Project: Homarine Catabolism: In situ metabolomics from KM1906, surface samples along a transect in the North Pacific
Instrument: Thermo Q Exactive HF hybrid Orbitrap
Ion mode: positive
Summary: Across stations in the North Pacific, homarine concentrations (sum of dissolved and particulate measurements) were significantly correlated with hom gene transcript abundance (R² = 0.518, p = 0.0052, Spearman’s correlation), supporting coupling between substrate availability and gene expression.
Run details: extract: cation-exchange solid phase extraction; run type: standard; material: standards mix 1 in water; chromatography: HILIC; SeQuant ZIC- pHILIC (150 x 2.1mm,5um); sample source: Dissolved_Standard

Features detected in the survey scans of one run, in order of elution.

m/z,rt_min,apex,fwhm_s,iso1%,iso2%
118.050,10.72,4.0e4,17,-,-
314.147,10.72,3.9e4,34,-,-
206.140,10.72,3.3e4,6,-,-
125.060,10.72,3.0e4,12,-,-
187.133,10.72,2.7e4,12,-,-
413.988,10.74,4.2e4,26,-,-
173.092,10.74,4.0e4,17,-,-
253.216,10.74,3.6e4,8,-,-
269.108,10.74,3.5e4,12,-,-
181.159,10.74,3.5e4,9,-,-
162.009,10.75,6.2e4,76,-,-
157.123,10.75,3.7e4,54,-,-
371.328,10.75,3.0e4,7,-,-
126.066,10.75,3.0e4,13,-,-
92.071,10.75,3.0e4,8,-,-
110.060,10.75,2.6e4,13,-,-
160.056,10.77,5.8e4,16,-,-
176.030,10.77,5.0e4,14,-,-
91.042,10.77,3.7e4,52,-,-
128.071,10.77,3.2e4,23,-,-
236.916,10.77,2.8e4,11,-,-
154.048,10.78,6.0e4,17,-,-
117.103,10.78,2.5e4,7,-,-
131.163,10.78,2.5e4,11,-,-
91.059,10.80,9.8e4,34,-,-
141.066,10.80,3.5e4,10,-,-
174.982,10.80,3.1e4,15,-,-
439.354,10.80,3.1e4,15,-,-
145.097,10.80,3.0e4,8,-,-
123.964,10.81,8.0e4,48,-,-
281.284,10.81,6.7e4,90,-,-
140.969,10.81,5.5e4,14,-,-
230.917,10.81,4.9e4,12,-,-
156.046,10.83,6.5e4,16,-,-
101.060,10.83,4.7e4,56,-,-
152.032,10.83,4.3e4,22,-,-
112.040,10.83,4.3e4,5,-,-
76.095,10.83,3.8e4,13,-,-
271.227,10.83,3.6e4,5,-,-
188.128,10.83,3.5e4,16,-,-
